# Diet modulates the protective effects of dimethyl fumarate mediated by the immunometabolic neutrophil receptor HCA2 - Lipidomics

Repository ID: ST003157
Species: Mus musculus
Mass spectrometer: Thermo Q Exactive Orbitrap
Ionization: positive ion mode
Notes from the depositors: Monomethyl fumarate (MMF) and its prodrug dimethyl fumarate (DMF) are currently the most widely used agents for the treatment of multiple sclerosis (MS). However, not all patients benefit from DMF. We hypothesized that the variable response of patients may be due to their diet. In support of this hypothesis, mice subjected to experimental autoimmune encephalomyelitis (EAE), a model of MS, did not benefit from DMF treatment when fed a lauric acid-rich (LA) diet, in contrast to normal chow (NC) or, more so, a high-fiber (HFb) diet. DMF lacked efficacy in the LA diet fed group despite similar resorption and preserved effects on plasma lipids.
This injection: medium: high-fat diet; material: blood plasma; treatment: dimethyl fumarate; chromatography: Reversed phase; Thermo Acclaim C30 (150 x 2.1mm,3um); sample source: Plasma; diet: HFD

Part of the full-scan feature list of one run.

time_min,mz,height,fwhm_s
4.70,518.321,1.3e6,11
4.70,487.279,1.3e6,11
4.70,615.459,1.1e6,11
4.70,617.474,1.0e6,13
4.70,720.456,9.5e5,8
4.70,544.338,6.1e5,13
4.70,612.503,5.8e5,8
4.70,639.456,5.1e5,11
4.70,542.321,4.9e5,13
4.70,637.441,4.9e5,10
4.70,495.342,4.7e5,9
4.70,517.386,4.0e5,11
4.70,562.326,3.4e5,11
4.70,455.334,3.3e5,8
4.70,459.247,3.3e5,13
4.70,517.324,2.9e5,14
4.70,539.368,2.7e5,13
4.70,782.568,2.6e5,14
4.70,543.402,2.4e5,9
4.70,566.321,2.2e5,13
4.70,575.465,2.2e5,13
4.70,614.340,2.2e5,11
4.70,619.430,2.2e5,11
4.70,453.318,2.0e5,11
4.70,339.153,1.8e5,9
4.70,808.582,1.8e5,14
4.75,790.558,1.2e6,14
4.75,597.448,4.1e5,11
4.75,587.427,3.4e5,8
4.75,541.385,2.5e5,11
4.75,633.470,2.2e5,9
4.75,708.480,1.9e5,8
4.75,772.547,1.7e5,13
4.75,613.443,1.6e5,9
4.79,600.399,4.0e6,10
4.79,812.541,7.8e5,14
4.79,838.558,5.2e5,14
4.79,568.477,5.2e5,10
4.79,541.325,4.6e5,10
4.79,332.291,3.5e5,7
4.79,816.573,3.2e5,17
4.79,616.373,3.2e5,11
4.79,984.629,1.9e5,33
4.79,519.403,1.9e5,10
4.79,780.550,1.7e5,11
4.81,578.417,5.7e6,8
4.81,515.310,2.5e6,10
4.81,590.357,1.2e6,10
4.81,310.309,8.9e5,8
4.81,788.543,7.9e5,23
4.81,642.370,5.5e5,8
4.81,534.391,4.8e5,10
4.81,810.525,4.5e5,8
4.81,641.462,3.9e5,11
4.81,619.480,3.8e5,11
4.81,836.540,3.4e5,11
4.81,860.538,2.6e5,14
4.81,710.358,1.5e5,8
4.84,702.213,6.7e5,8
4.84,524.451,5.2e5,8
4.84,725.518,2.0e5,16
4.84,552.446,1.7e5,8
4.87,413.265,5.2e5,9
4.87,379.281,3.8e5,8
4.87,1012.648,1.6e5,20
4.89,480.425,4.1e5,9
4.89,645.495,2.3e5,13
4.89,871.350,1.6e5,25
4.94,409.270,1.8e5,6
4.94,371.314,1.8e5,6
4.96,393.296,1.9e6,8
4.96,809.512,2.3e5,54
4.96,818.317,1.8e5,26
4.96,1034.658,1.8e5,60
4.96,862.344,1.7e5,32
4.96,827.123,1.7e5,47
4.96,880.154,1.5e5,43
4.99,1006.660,2.8e6,9
4.99,604.432,2.5e6,10
4.99,1011.614,1.8e6,9
4.99,1027.589,6.7e5,11
4.99,336.325,6.1e5,8
4.99,626.414,3.5e5,10
4.99,419.372,3.0e5,7
4.99,853.539,2.8e5,50
4.99,878.266,2.6e5,11
4.99,436.398,2.6e5,7
4.99,401.340,2.6e5,8
4.99,319.298,2.5e5,7
4.99,915.576,2.2e5,24
4.99,818.519,2.1e5,36
4.99,866.959,2.1e5,33
4.99,800.907,2.1e5,25
4.99,862.548,2.0e5,48
4.99,593.440,2.0e5,9
4.99,783.096,2.0e5,20
4.99,844.933,1.8e5,20
4.99,888.960,1.7e5,24
4.99,827.324,1.7e5,36
4.99,844.732,1.7e5,30
4.99,792.302,1.5e5,20
4.99,809.311,1.5e5,31
4.99,884.568,1.5e5,49
4.99,827.726,1.5e5,14
4.99,818.115,1.5e5,19
5.03,999.575,2.7e6,9
5.03,473.316,1.9e6,9
5.03,369.350,1.2e6,7
5.03,511.282,1.2e6,11
5.03,552.308,1.2e6,9
5.03,579.269,8.6e5,13
5.03,1487.866,8.2e5,7
5.03,1067.562,7.7e5,9
5.03,647.257,7.0e5,13
5.03,814.558,6.0e5,22
5.03,495.298,5.2e5,9
5.03,368.424,4.0e5,9
5.03,1135.550,3.6e5,9
5.03,994.620,3.2e5,9
5.03,443.101,2.7e5,11
5.03,511.375,2.2e5,12
5.03,856.285,2.1e5,11
5.03,827.525,2.0e5,46
5.03,809.713,1.9e5,41
5.03,1084.549,1.8e5,8
5.03,1203.538,1.8e5,7
5.03,792.103,1.7e5,41
5.03,818.718,1.7e5,19
5.03,809.913,1.6e5,46
5.03,930.338,1.6e5,28
5.03,527.256,1.6e5,9
5.03,559.472,1.6e5,30
5.03,882.556,1.6e5,27
5.03,957.361,1.5e5,43
5.03,350.223,1.5e5,9
5.05,631.163,3.6e5,11
5.05,617.474,3.0e5,13
5.05,919.581,2.7e5,25
5.05,715.244,2.6e5,13
5.05,853.739,2.2e5,24
5.05,783.297,1.8e5,28
5.05,1080.797,1.8e5,8
5.05,871.147,1.8e5,17
5.05,875.762,1.8e5,24
5.05,963.606,1.8e5,33
5.05,836.128,1.7e5,45
5.05,791.902,1.7e5,44
5.05,765.486,1.7e5,22
5.05,549.415,1.6e5,8
5.05,924.342,1.6e5,26
5.05,946.355,1.5e5,35
5.05,831.939,1.5e5,14
5.09,489.313,2.4e5,9
5.09,569.240,1.6e5,11
5.18,992.745,1.9e5,8
5.20,1001.893,4.2e5,45
5.20,969.376,4.0e5,52
5.20,389.973,2.2e5,115
5.20,953.552,1.6e5,8
5.20,849.346,1.5e5,39
5.22,955.569,7.1e6,9
5.22,934.640,6.2e6,8
5.22,939.595,5.1e6,9
5.22,948.719,3.1e5,8
5.22,924.595,2.6e5,56
5.22,897.566,2.3e5,35
5.22,1046.420,2.3e5,22
5.22,937.577,2.3e5,8
5.22,426.336,2.3e5,9
5.22,871.552,2.2e5,33
5.22,875.557,2.1e5,40
5.22,897.316,2.1e5,13
5.22,886.561,1.9e5,26
5.22,853.940,1.8e5,16
5.22,910.596,1.8e5,45
5.22,756.681,1.8e5,13
5.22,1138.726,1.7e5,79
5.22,1182.754,1.6e5,31
5.22,849.545,1.6e5,57
5.22,1105.705,1.6e5,42
5.22,1068.181,1.5e5,39
5.25,991.641,5.2e5,33
5.25,536.407,3.8e5,13
5.25,1034.913,2.6e5,29
5.25,886.310,2.0e5,13
5.25,1056.926,2.0e5,22
5.25,832.796,1.9e5,29
5.25,962.671,1.8e5,6
5.25,880.565,1.7e5,77
5.25,1127.969,1.5e5,33
5.28,979.880,4.6e5,31
5.28,904.693,4.4e5,9
5.28,1002.394,3.6e5,46
5.28,1035.163,2.7e5,47
5.28,875.303,1.6e5,17
5.31,592.433,7.6e5,12
5.31,1024.157,4.4e5,20
5.31,947.363,4.0e5,46
5.31,1035.919,3.9e5,25
5.31,991.388,3.8e5,43
5.31,557.456,2.8e5,40
5.31,575.467,2.7e5,40
5.31,1046.170,2.3e5,24
5.31,1023.653,2.0e5,46
5.31,1047.681,1.8e5,33
5.31,899.087,1.5e5,54
5.33,566.418,1.4e6,11
5.33,564.439,1.3e6,13
5.33,860.667,5.8e5,8
5.33,947.616,4.9e5,43
5.33,957.866,3.8e5,44
5.33,1023.905,3.5e5,38
5.33,914.092,3.5e5,43
5.33,936.356,3.4e5,43
5.33,946.609,3.1e5,58
5.33,1012.899,3.1e5,39
5.33,1046.926,2.9e5,27
5.33,979.627,2.7e5,60
5.33,1057.932,2.2e5,36
5.33,588.400,2.2e5,11
5.33,902.583,2.2e5,53
5.33,1068.686,2.1e5,31
5.33,1045.919,2.0e5,35
5.33,845.135,1.9e5,14
5.33,1068.940,1.8e5,27
5.33,910.345,1.8e5,48
5.33,586.420,1.7e5,11
5.33,1057.177,1.7e5,23
5.33,843.802,1.5e5,45
5.37,538.423,4.1e6,11
5.37,1002.144,4.6e5,28
5.37,968.622,3.1e5,50
5.37,935.601,2.6e5,71
5.37,990.634,2.5e5,51
5.37,494.360,2.2e5,8
5.37,888.081,2.0e5,45
5.37,1012.650,1.9e5,33
5.37,832.545,1.8e5,34
5.41,816.641,6.8e5,10
5.41,1003.151,5.5e5,29
5.41,560.405,5.4e5,13
5.41,958.118,4.9e5,50
5.41,946.860,3.8e5,45
5.41,1036.422,3.0e5,25
5.41,1035.666,2.8e5,44
5.41,424.320,2.1e5,7
5.41,866.068,2.0e5,54
5.43,772.615,7.9e5,8
5.43,991.894,5.9e5,34
5.43,1002.900,5.2e5,34
5.43,968.873,4.6e5,36
5.43,1013.655,4.2e5,31
5.43,990.886,3.9e5,43
5.43,1047.177,3.1e5,25
5.43,877.074,2.0e5,50
5.43,1007.657,1.7e5,32
5.43,854.809,1.7e5,28
5.47,992.145,5.9e5,31
5.47,1013.907,4.8e5,29
5.47,970.383,4.6e5,36
5.47,935.854,3.4e5,36
5.47,892.079,2.1e5,54
5.47,788.770,1.6e5,38
5.47,799.776,1.5e5,39
5.49,980.887,6.6e5,36
5.49,948.622,3.3e5,41
5.49,510.452,3.1e5,11
5.49,700.492,3.0e5,10
5.49,496.376,2.5e5,10
5.49,959.879,1.7e5,30
5.52,728.589,8.2e5,10
5.52,958.874,6.5e5,35
5.52,947.868,5.8e5,42
5.52,936.105,4.3e5,45
5.52,924.847,3.5e5,39
5.52,821.790,1.8e5,31
5.52,540.340,1.7e5,6
5.52,552.197,1.6e5,6
5.54,590.454,7.2e5,14
5.54,969.881,6.0e5,39
5.54,947.112,4.2e5,58
5.54,776.232,2.5e5,9
5.57,981.139,7.0e5,33
5.57,816.575,6.5e5,33
5.57,948.120,6.0e5,37
5.57,969.628,5.1e5,49
5.57,981.390,5.1e5,32
5.57,484.436,4.6e5,12
5.57,925.603,4.3e5,49
5.57,981.642,3.5e5,32
5.57,913.840,3.4e5,45
5.57,1003.654,2.8e5,33
5.57,903.086,2.7e5,51
5.57,810.783,2.2e5,32
5.57,881.073,2.1e5,45
5.57,932.609,1.8e5,50
5.57,774.492,1.7e5,48
5.57,891.575,1.7e5,50
5.57,1243.471,1.6e5,30
5.57,930.588,1.6e5,12
5.57,1243.136,1.5e5,18
5.57,974.628,1.5e5,20
5.59,684.562,9.2e5,9
5.59,959.126,6.2e5,35
5.59,936.862,4.9e5,45
5.59,948.371,3.7e5,43
5.59,1031.006,2.3e5,32
5.59,986.645,2.3e5,42
5.59,880.821,1.5e5,53
5.63,818.590,3.1e5,26
5.63,902.834,2.2e5,44
5.63,1001.322,2.1e5,28
5.63,919.334,1.5e5,18
5.67,651.384,1.4e6,10
5.67,624.447,1.1e6,7
5.67,774.564,6.6e5,25
5.67,629.403,4.1e5,10
5.67,925.350,3.1e5,58
5.67,787.359,2.9e5,10
5.67,719.372,2.5e5,7
5.67,971.970,2.2e5,32
5.67,1015.997,1.8e5,25
5.69,640.536,7.0e5,10
5.69,441.297,5.5e5,35
5.69,915.101,3.9e5,36
5.69,937.617,2.8e5,34
5.69,925.522,2.4e5,14
5.69,957.295,2.3e5,32
5.69,947.503,1.5e5,12
5.72,647.512,1.6e6,11
5.72,888.585,2.1e5,51
5.72,856.574,1.9e5,29
5.76,782.498,1.5e6,10
5.76,755.561,1.4e6,10
5.76,760.516,1.1e6,10
5.76,669.494,9.7e5,9
5.76,480.278,6.2e5,10
5.76,850.485,4.8e5,10
5.76,780.553,4.6e5,14
5.76,498.288,4.1e5,10
5.76,738.534,3.7e5,10
5.76,918.473,3.4e5,8
5.76,462.267,1.9e5,8
5.80,651.402,1.3e6,9
5.80,596.509,6.0e5,11
5.80,597.449,4.3e5,9
5.80,986.980,4.2e5,28
5.80,915.352,3.2e5,36
5.80,1060.695,3.0e5,26
5.80,892.584,2.9e5,50
5.80,840.576,2.7e5,60
5.80,899.339,2.7e5,50
5.80,915.602,2.6e5,35
5.80,870.317,2.5e5,42
5.80,1228.461,1.9e5,34
5.80,1030.671,1.8e5,43
5.80,843.595,1.7e5,50
5.80,818.536,1.5e5,25
5.82,697.658,4.2e6,9
5.82,321.315,3.0e6,8
5.82,628.431,9.7e5,13
5.82,772.549,6.9e5,28
5.82,303.304,5.3e5,8
5.82,957.625,4.1e5,44
5.82,903.843,3.4e5,42
5.82,866.320,3.3e5,48
5.82,888.332,3.0e5,46
5.82,800.029,2.6e5,54
5.82,1153.744,2.4e5,13
5.82,376.297,2.4e5,8
5.82,1140.074,2.4e5,29
5.82,1184.100,2.4e5,30
5.82,891.827,2.3e5,49
5.82,599.464,2.3e5,11
5.82,881.831,2.2e5,34
5.82,778.016,2.2e5,65
5.82,913.269,2.1e5,22
5.82,927.944,2.1e5,26
5.82,309.278,2.0e5,57
5.82,921.601,2.0e5,51
5.82,1090.714,1.8e5,26
5.82,419.315,1.8e5,24
5.82,1168.416,1.8e5,25
5.82,898.589,1.7e5,52
5.82,1066.696,1.6e5,34
5.82,875.305,1.6e5,16
5.87,606.449,5.2e6,13
5.87,673.528,2.0e6,13
5.87,695.510,6.5e5,10
5.87,649.661,4.9e5,8
5.87,833.300,4.9e5,47
5.87,1344.763,4.3e5,10
5.87,942.954,3.8e5,34
5.87,822.042,3.8e5,23
5.87,312.326,3.7e5,8
5.87,972.305,3.5e5,34
5.87,833.049,3.4e5,24
5.87,877.327,3.3e5,31
5.87,870.569,2.9e5,15
5.87,1366.745,2.8e5,8
